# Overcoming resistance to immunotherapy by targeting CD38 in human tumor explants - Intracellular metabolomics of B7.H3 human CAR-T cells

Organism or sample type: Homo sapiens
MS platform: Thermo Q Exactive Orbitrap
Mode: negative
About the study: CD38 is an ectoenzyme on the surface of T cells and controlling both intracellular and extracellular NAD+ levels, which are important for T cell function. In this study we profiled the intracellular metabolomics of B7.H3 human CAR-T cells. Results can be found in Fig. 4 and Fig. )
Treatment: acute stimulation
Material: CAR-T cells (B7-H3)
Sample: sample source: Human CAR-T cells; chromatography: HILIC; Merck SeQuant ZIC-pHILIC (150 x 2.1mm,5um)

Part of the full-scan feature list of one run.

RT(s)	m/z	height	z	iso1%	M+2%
592	409.098	9.4e5	-	-	-
592	329.111	8.1e5	1	15	-
592	290.051	7.9e5	1	14	-
592	107.066	6.6e5	-	-	-
592	333.046	5.6e5	1	18	-
592	321.094	5.5e5	-	-	-
592	78.959	4.9e5	-	-	-
592	147.043	4.8e5	-	-	-
592	122.985	4.0e5	-	-	-
592	331.055	2.6e5	-	-	-
592	338.073	2.6e5	-	-	-
592	262.056	2.6e5	-	-	-
592	232.046	2.2e5	-	-	-
592	498.147	2.1e5	-	-	-
592	163.051	1.9e5	-	-	-
592	186.025	1.7e5	-	-	-
593	130.051	1.3e6	-	-	-
593	337.062	7.1e5	-	-	-
593	265.056	5.0e5	-	-	-
593	216.051	4.7e5	-	-	-
593	159.041	4.5e5	-	-	-
593	205.035	4.2e5	-	-	-
593	130.087	3.8e5	-	-	-
593	181.061	3.7e5	-	-	-
593	231.014	3.7e5	-	-	-
593	184.001	3.6e5	-	-	-
593	144.006	3.3e5	-	-	-
593	211.072	3.1e5	-	-	-
593	320.011	3.0e5	-	-	-
593	520.128	2.0e5	-	-	-
593	218.066	2.0e5	-	-	-
593	331.067	1.9e5	-	-	-
593	221.061	1.8e5	-	-	-
593	309.093	1.8e5	-	-	-
593	95.962	1.7e5	-	-	-
594	162.040	5.3e5	-	-	-
594	351.093	4.2e5	-	-	-
594	152.012	4.1e5	-	-	-
594	230.078	3.6e5	-	-	-
594	250.019	3.1e5	-	-	-
594	156.030	2.5e5	-	-	-
594	123.056	2.3e5	-	-	-
594	146.092	2.1e5	-	-	-
594	131.082	2.1e5	-	-	-
595	274.056	4.4e5	-	-	-
595	161.028	1.6e5	-	-	-
595	282.993	1.6e5	-	-	-
596	275.040	1.2e6	-	-	-
596	189.040	6.5e5	-	-	-
596	271.056	4.2e5	-	-	-
598	300.049	1.8e5	-	-	-
598	182.009	1.6e5	-	-	-
599	327.046	7.1e5	1	17	-
599	301.065	4.7e5	-	-	-
599	267.072	3.4e5	-	-	-
599	288.949	2.5e5	-	-	-
600	272.041	1.9e5	-	-	-
600	225.051	1.8e5	-	-	-
600	125.900	1.6e5	-	-	-
601	88.040	5.6e5	-	-	-
601	188.067	4.6e5	-	-	-
601	136.037	3.4e5	-	-	-
601	334.125	2.6e5	-	-	-
601	335.062	2.6e5	-	-	-
601	459.007	2.5e5	-	-	-
601	194.905	2.0e5	-	-	-
601	373.971	1.8e5	-	-	-
601	170.997	1.8e5	-	-	-
601	158.057	1.5e5	-	-	-
602	154.012	7.8e5	-	-	-
602	212.020	4.5e5	-	-	-
602	159.022	4.1e5	-	-	-
602	287.049	3.9e5	-	-	-
602	292.059	3.6e5	-	-	-
602	273.072	2.8e5	-	-	-
602	334.077	2.2e5	-	-	-
602	92.047	1.9e5	-	-	-
602	342.960	1.8e5	-	-	-
602	119.017	1.7e5	-	-	-
602	213.001	1.7e5	-	-	-
603	193.061	2.7e5	-	-	-
603	477.069	2.0e5	-	-	-
605	248.983	4.0e5	-	-	-
605	118.051	2.6e5	-	-	-
605	210.972	1.8e5	-	-	-
606	363.033	1.3e6	1	11	-
606	192.988	2.7e5	-	-	-
606	324.086	2.2e5	-	-	-
606	317.027	1.5e5	-	-	-
607	247.093	6.2e5	-	-	-
607	346.056	4.6e5	-	-	-
607	336.071	4.3e5	-	-	-
607	102.019	4.0e5	-	-	-
607	358.051	3.6e5	-	-	-
607	448.004	3.0e5	-	-	-
607	291.035	2.7e5	-	-	-
607	333.074	2.3e5	-	-	-
607	466.001	2.1e5	-	-	-
607	229.011	2.1e5	-	-	-
607	335.090	1.9e5	-	-	-
607	326.961	1.9e5	-	-	-
607	613.070	1.8e5	-	-	-
607	178.035	1.7e5	-	-	-
607	212.962	1.6e5	-	-	-
607	344.055	1.6e5	-	-	-
608	259.056	7.8e5	-	-	-
608	381.030	3.4e5	-	-	-
608	283.066	2.9e5	-	-	-
608	306.063	2.2e5	-	-	-
608	181.014	1.8e5	-	-	-
609	395.064	5.0e5	-	-	-
609	199.024	4.9e5	-	-	-
609	289.020	3.1e5	-	-	-
609	319.030	2.1e5	-	-	-
609	469.083	1.8e5	-	-	-
609	450.105	1.7e5	-	-	-
609	352.069	1.6e5	-	-	-
610	346.007	1.4e6	1	13	-
610	256.046	1.1e6	1	10	-
610	302.051	7.8e5	1	16	-
610	271.104	6.4e5	-	-	-
610	291.083	5.5e5	-	-	-
610	338.021	5.1e5	-	-	-
610	276.072	2.1e5	-	-	-
610	243.025	2.1e5	-	-	-
610	442.120	1.9e5	-	-	-
610	350.053	1.9e5	-	-	-
610	164.047	1.7e5	-	-	-
612	428.026	9.3e5	-	-	-
612	226.030	2.6e5	-	-	-
612	461.074	1.9e5	-	-	-
613	364.985	4.2e5	-	-	-
613	345.011	4.1e5	-	-	-
613	273.037	3.9e5	-	-	-
613	442.962	3.3e5	-	-	-
613	164.049	3.0e5	-	-	-
613	652.164	2.8e5	-	-	-
613	202.012	2.7e5	-	-	-
614	279.083	6.8e5	-	-	-
614	98.024	3.2e5	-	-	-
614	367.076	2.4e5	-	-	-
614	227.019	2.3e5	-	-	-
614	248.038	2.1e5	-	-	-
614	165.053	1.9e5	-	-	-
614	284.973	1.7e5	-	-	-
614	338.090	1.7e5	-	-	-
615	267.033	6.2e5	-	-	-
615	538.147	2.8e5	-	-	-
615	166.998	2.5e5	-	-	-
615	269.029	1.7e5	-	-	-
615	433.062	1.7e5	-	-	-
615	423.984	1.7e5	-	-	-
615	274.104	1.7e5	-	-	-
616	190.052	4.1e5	-	-	-
616	329.120	4.0e5	-	-	-
616	628.057	3.0e5	-	-	-
616	359.087	1.7e5	-	-	-
616	455.075	1.5e5	-	-	-
617	218.030	1.3e6	-	-	-
617	127.999	6.9e5	-	-	-
617	302.533	6.7e5	2	45	-
617	202.035	5.2e5	-	-	-
617	373.084	3.6e5	-	-	-
617	371.046	3.1e5	-	-	-
617	124.040	2.8e5	-	-	-
617	323.028	2.8e5	-	-	-
617	193.035	2.6e5	-	-	-
617	381.069	1.8e5	-	-	-
617	94.984	1.6e5	-	-	-
618	301.067	9.7e5	1	14	-
618	228.051	9.5e5	1	11	-
618	363.073	9.4e5	-	-	-
618	378.065	7.2e5	1	15	-
618	381.083	4.7e5	-	-	-
618	152.035	2.2e5	-	-	-
618	284.040	2.0e5	-	-	-
618	389.057	1.9e5	-	-	-
618	565.111	1.6e5	-	-	-
620	219.050	1.1e6	1	9	-
620	196.025	1.1e6	-	-	-
620	316.065	6.4e5	-	-	-
620	339.056	5.1e5	-	-	-
620	396.076	4.4e5	-	-	-
620	613.141	3.8e5	1	31	-
620	355.051	3.1e5	-	-	-
620	338.044	1.7e5	1	37	-
620	411.077	1.7e5	-	-	-
621	318.094	4.5e5	-	-	-
621	340.026	2.7e5	-	-	-
621	592.074	1.5e5	-	-	-
622	168.990	3.4e5	-	-	-
622	246.109	2.4e5	-	-	-
623	361.017	7.9e5	-	-	-
623	436.053	1.6e5	-	-	-
624	446.074	3.3e5	-	-	-
624	125.900	1.9e5	-	-	-
625	343.041	3.3e5	-	-	-
625	166.043	3.1e5	-	-	-
625	147.023	2.9e5	-	-	-
625	391.981	1.9e5	-	-	-
625	231.050	1.9e5	-	-	-
625	421.002	1.7e5	-	-	-
627	95.980	1.1e6	-	-	-
627	112.012	4.4e5	-	-	-
627	131.023	4.3e5	-	-	-
627	304.989	3.8e5	-	-	-
627	389.985	3.7e5	-	-	-
627	211.034	3.6e5	-	-	-
627	151.051	3.3e5	-	-	-
627	181.061	3.0e5	-	-	-
627	129.024	3.0e5	-	-	-
627	250.986	2.9e5	-	-	-
627	157.014	2.6e5	-	-	-
627	192.972	2.5e5	-	-	-
627	154.998	2.3e5	-	-	-
627	283.057	2.2e5	-	-	-
627	190.982	2.2e5	-	-	-
627	408.991	1.9e5	-	-	-
627	233.006	1.8e5	-	-	-
627	258.038	1.7e5	-	-	-
627	211.072	1.7e5	-	-	-
627	327.046	1.6e5	-	-	-
627	193.061	1.5e5	-	-	-
628	343.028	9.6e5	1	20	-
628	301.017	2.1e5	-	-	-
628	188.986	2.0e5	-	-	-
628	461.023	1.9e5	-	-	-
628	391.058	1.8e5	-	-	-
628	317.050	1.8e5	-	-	-
628	135.056	1.6e5	-	-	-
629	191.028	5.9e5	-	-	-
629	365.053	5.1e5	-	-	-
629	381.048	4.7e5	-	-	-
629	219.175	3.0e5	-	-	-
629	168.954	2.6e5	-	-	-
629	191.008	2.5e5	-	-	-
629	439.012	2.1e5	-	-	-
629	455.084	1.7e5	-	-	-
629	435.058	1.7e5	-	-	-
630	217.015	1.4e6	1	9	-
630	425.002	1.1e6	-	-	-
630	637.049	3.5e5	-	-	-
630	520.989	2.7e5	-	-	-
630	173.026	2.5e5	-	-	-
630	504.033	2.3e5	-	-	-
630	365.010	1.7e5	-	-	-
630	380.051	1.6e5	-	-	-
630	256.236	1.5e5	-	-	-
631	135.030	1.4e6	-	-	-
631	83.014	1.3e6	-	-	-
631	487.019	1.3e6	1	19	-
631	405.028	1.2e6	-	-	-
631	71.014	1.2e6	-	-	-
631	441.049	1.1e6	1	17	-
631	73.029	8.7e5	-	-	-
631	505.030	8.5e5	1	23	-
631	361.038	7.5e5	1	37	-
631	130.998	7.3e5	-	-	-
631	443.013	7.2e5	1	15	-
631	281.027	6.5e5	-	-	-
631	213.001	6.3e5	-	-	-
631	502.979	4.4e5	-	-	-
631	251.017	4.0e5	-	-	-
631	216.019	3.7e5	-	-	-
631	486.023	3.7e5	-	-	-
631	371.974	3.7e5	-	-	-
631	116.983	3.4e5	-	-	-
631	113.005	3.4e5	-	-	-
631	229.082	3.0e5	-	-	-
631	299.038	2.9e5	-	-	-
631	251.003	2.8e5	-	-	-
631	306.968	2.8e5	-	-	-
631	208.046	2.6e5	-	-	-
631	528.131	2.4e5	-	-	-
631	319.047	2.4e5	-	-	-
631	523.040	1.8e5	-	-	-
631	513.015	1.7e5	-	-	-
631	206.996	1.6e5	-	-	-
631	235.026	1.6e5	-	-	-
631	293.012	1.5e5	-	-	-
632	406.031	1.4e6	-	-	-
632	424.041	1.1e6	-	-	-
632	347.042	7.4e5	1	12	-
632	293.996	5.6e5	-	-	-
632	260.998	2.0e5	-	-	-
634	417.050	2.9e5	-	-	-
634	263.017	2.5e5	-	-	-
634	423.022	2.4e5	-	-	-
634	655.059	1.9e5	-	-	-
634	426.005	1.8e5	-	-	-
635	397.042	5.0e5	1	19	63
635	147.024	3.4e5	-	-	-
635	249.025	3.0e5	-	-	-
635	366.989	2.6e5	-	-	-
635	619.038	2.4e5	-	-	-
635	129.014	2.3e5	-	-	-
635	124.019	1.8e5	-	-	-
636	363.037	6.3e5	-	-	-
636	378.036	2.2e5	-	-	-
636	421.023	1.7e5	-	-	-
636	246.027	1.6e5	-	-	-
637	379.032	7.8e5	1	17	-
637	265.056	5.7e5	-	-	-
637	312.007	2.1e5	-	-	-
637	353.052	1.5e5	-	-	-
638	341.072	4.7e5	-	-	-
638	228.996	2.6e5	-	-	-
638	251.040	2.2e5	-	-	-
638	396.046	1.5e5	-	-	-
639	269.012	1.9e5	-	-	-
640	372.970	1.2e6	-	-	-
640	242.030	7.4e5	-	-	-
640	468.958	4.8e5	1	24	-
640	260.077	2.2e5	-	-	-
642	390.981	1.3e6	-	-	-
642	223.024	4.4e5	-	-	-
642	285.025	4.0e5	-	-	-
642	312.093	3.7e5	-	-	-
642	241.035	2.3e5	-	-	-
642	307.078	2.2e5	-	-	-
642	94.977	1.6e5	-	-	-
643	386.034	3.2e5	-	-	-
643	450.947	2.7e5	-	-	-
643	442.962	2.3e5	-	-	-
643	324.033	1.9e5	-	-	-
643	404.044	1.8e5	-	-	-
643	364.984	1.6e5	-	-	-
644	371.025	7.8e5	1	12	-
644	182.045	2.9e5	-	-	-
644	171.012	2.4e5	-	-	-
644	144.030	2.3e5	-	-	-
644	382.062	1.9e5	-	-	-
644	254.030	1.7e5	-	-	-
644	140.035	1.7e5	-	-	-
644	346.041	1.6e5	-	-	-
645	194.007	6.3e5	-	-	-
645	372.038	4.1e5	1	22	-
645	362.036	3.7e5	-	-	-
645	198.040	3.6e5	-	-	-
645	240.051	3.0e5	-	-	-
645	390.048	2.9e5	-	-	-
645	212.056	2.4e5	-	-	-
645	204.998	2.0e5	-	-	-
645	132.030	1.7e5	-	-	-
645	210.040	1.6e5	-	-	-
646	226.035	1.4e6	1	10	-
646	259.022	1.1e6	1	9	-
646	126.019	8.4e5	-	-	-
646	170.009	7.7e5	-	-	-
646	110.024	5.6e5	-	-	-
646	245.125	4.3e5	-	-	-
646	376.020	4.1e5	-	-	-
646	367.039	3.0e5	-	-	-
646	371.986	2.7e5	-	-	-
646	245.971	2.1e5	-	-	-
646	291.983	1.8e5	-	-	-
647	394.031	3.8e5	-	-	-
647	238.035	3.6e5	-	-	-
647	330.952	3.0e5	-	-	-
647	282.025	2.7e5	-	-	-
647	307.007	2.2e5	-	-	-
649	369.031	5.2e5	-	-	-
649	160.025	4.8e5	-	-	-
649	288.996	3.9e5	-	-	-
649	300.036	2.1e5	-	-	-
649	366.974	1.8e5	-	-	-
649	203.019	1.5e5	-	-	-
650	217.035	1.1e6	1	9	-
650	236.041	7.2e5	-	-	-
650	142.014	6.8e5	-	-	-
650	316.937	3.3e5	-	-	-
650	221.030	3.0e5	-	-	-
650	205.035	2.6e5	-	-	-
650	194.045	2.2e5	-	-	-
650	387.041	2.0e5	-	-	-
650	118.951	1.8e5	-	-	-
651	333.059	1.4e6	1	9	-
651	127.003	1.2e6	-	-	-
651	206.030	9.3e5	-	-	-
651	170.045	5.6e5	-	-	-
651	216.928	3.4e5	-	-	-
651	261.025	3.4e5	-	-	-
651	351.037	2.8e5	-	-	-
651	204.015	2.2e5	-	-	-
651	105.023	1.6e5	-	-	-
652	363.001	4.2e5	-	-	-
652	333.027	2.4e5	-	-	-
652	319.011	2.3e5	-	-	-
652	479.067	1.6e5	-	-	-
653	291.083	1.1e6	1	12	-
653	78.959	9.4e5	-	-	-
653	364.056	8.2e5	-	-	-
653	178.051	6.7e5	-	-	-
653	299.014	4.7e5	-	-	-
653	407.083	4.6e5	-	-	-
653	531.053	4.4e5	-	-	-
653	379.068	4.4e5	-	-	-
653	254.913	4.1e5	-	-	-
653	194.946	4.0e5	-	-	-
653	461.043	4.0e5	-	-	-
